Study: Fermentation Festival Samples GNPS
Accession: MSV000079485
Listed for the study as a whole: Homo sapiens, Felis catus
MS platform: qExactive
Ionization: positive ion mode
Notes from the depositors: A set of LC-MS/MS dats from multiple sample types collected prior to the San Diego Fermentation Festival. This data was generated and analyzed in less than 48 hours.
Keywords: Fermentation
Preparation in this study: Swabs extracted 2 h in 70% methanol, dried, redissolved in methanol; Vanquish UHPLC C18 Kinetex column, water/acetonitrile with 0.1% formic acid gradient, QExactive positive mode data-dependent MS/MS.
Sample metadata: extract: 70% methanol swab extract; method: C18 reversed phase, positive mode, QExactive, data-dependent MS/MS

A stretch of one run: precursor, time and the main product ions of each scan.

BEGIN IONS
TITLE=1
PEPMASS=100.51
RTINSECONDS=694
100.076 100
100.957 29
100.112 14
END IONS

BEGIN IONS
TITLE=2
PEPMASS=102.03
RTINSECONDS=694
100.006 100
END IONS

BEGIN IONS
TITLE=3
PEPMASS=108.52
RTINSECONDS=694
105.729 100
END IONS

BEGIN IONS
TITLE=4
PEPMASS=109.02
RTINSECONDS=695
105.955 100
END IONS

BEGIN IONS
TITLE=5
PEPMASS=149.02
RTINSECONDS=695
149.023 100
121.029 18
105.034 15
130.966 9
121.966 5
107.951 4
131.049 4
125.961 3
107.906 2
113.964 2
121.101 2
111.044 2
141.969 1
107.086 1
125.916 1
131.975 1
105.070 1
END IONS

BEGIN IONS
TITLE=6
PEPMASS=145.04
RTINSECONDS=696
122.019 100
121.966 79
103.956 11
104.009 5
END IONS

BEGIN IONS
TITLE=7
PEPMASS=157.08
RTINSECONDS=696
115.964 100
157.084 20
133.976 16
126.955 6
113.964 4
133.951 3
133.967 3
144.966 2
151.979 2
116.972 2
END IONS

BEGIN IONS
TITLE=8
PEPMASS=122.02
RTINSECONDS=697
122.019 100
116.966 29
104.009 5
103.956 1
END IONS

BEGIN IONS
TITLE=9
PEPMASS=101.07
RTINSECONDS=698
101.071 100
101.079 76
101.060 46
100.989 6
101.115 6
100.957 4
END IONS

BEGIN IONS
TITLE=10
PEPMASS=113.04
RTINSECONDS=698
113.060 100
112.967 74
113.071 62
113.096 55
113.024 19
113.108 16
END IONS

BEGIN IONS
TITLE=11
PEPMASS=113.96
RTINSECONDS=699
113.964 100
100.006 2
END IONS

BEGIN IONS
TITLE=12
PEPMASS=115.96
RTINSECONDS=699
115.964 100
116.107 31
116.144 24
116.071 9
116.016 4
116.082 4
END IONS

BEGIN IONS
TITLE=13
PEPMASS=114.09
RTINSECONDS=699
114.091 100
108.959 2
100.006 1
END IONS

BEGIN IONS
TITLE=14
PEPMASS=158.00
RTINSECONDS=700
125.003 100
106.992 77
111.969 11
139.982 4
158.003 4
102.092 3
129.979 3
END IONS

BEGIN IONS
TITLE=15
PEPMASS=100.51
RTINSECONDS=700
100.076 100
100.112 3
100.957 2
END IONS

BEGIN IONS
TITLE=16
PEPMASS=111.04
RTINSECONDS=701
106.015 100
END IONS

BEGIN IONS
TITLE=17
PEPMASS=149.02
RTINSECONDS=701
149.023 100
130.966 45
107.951 27
105.034 21
121.028 17
125.961 16
131.049 4
121.966 4
115.970 3
121.039 3
121.101 2
113.964 2
138.986 2
END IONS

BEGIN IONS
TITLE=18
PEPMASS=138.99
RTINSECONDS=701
115.970 100
113.964 22
116.972 21
121.028 12
121.101 6
131.974 6
121.040 4
114.971 3
END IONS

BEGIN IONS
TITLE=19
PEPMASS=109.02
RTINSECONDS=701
102.069 100
106.908 97
END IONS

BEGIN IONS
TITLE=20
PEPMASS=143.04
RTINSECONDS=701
120.024 100
102.013 14
114.966 14
113.964 9
101.071 6
118.968 5
101.950 5
119.962 4
132.976 4
125.096 3
117.966 3
116.967 2
END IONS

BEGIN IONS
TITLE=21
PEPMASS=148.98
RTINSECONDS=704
148.977 100
130.966 70
107.951 40
105.034 29
121.029 27
125.961 24
115.970 9
131.049 8
121.039 4
138.986 4
121.966 3
121.102 1
112.956 1
END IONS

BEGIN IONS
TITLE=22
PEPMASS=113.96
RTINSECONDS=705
113.964 100
108.959 1
END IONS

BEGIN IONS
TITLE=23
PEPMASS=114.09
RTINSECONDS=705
114.092 100
108.959 3
100.981 2
END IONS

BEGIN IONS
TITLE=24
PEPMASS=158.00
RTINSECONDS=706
125.003 100
106.992 74
111.969 19
158.003 4
129.978 3
102.092 2
END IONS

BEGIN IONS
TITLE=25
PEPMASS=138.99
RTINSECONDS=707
115.970 100
113.964 11
121.029 5
116.972 5
131.974 3
121.101 2
114.971 2
END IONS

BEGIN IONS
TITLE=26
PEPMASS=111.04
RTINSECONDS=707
103.514 100
END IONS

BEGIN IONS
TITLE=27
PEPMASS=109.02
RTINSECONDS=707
107.049 100
END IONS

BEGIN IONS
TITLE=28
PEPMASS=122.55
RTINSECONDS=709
116.966 100
117.966 54
100.025 7
115.970 2
105.034 2
END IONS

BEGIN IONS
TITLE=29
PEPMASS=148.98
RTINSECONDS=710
148.977 100
130.966 76
105.034 45
107.951 44
121.029 33
125.961 29
115.970 15
131.049 12
138.986 7
121.967 5
121.101 2
121.065 2
111.044 2
107.086 2
103.055 2
END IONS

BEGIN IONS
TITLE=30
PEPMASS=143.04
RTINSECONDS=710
120.024 100
114.966 37
113.964 21
132.976 11
102.013 11
117.966 8
116.966 6
125.096 6
119.962 4
131.974 4
118.963 4
END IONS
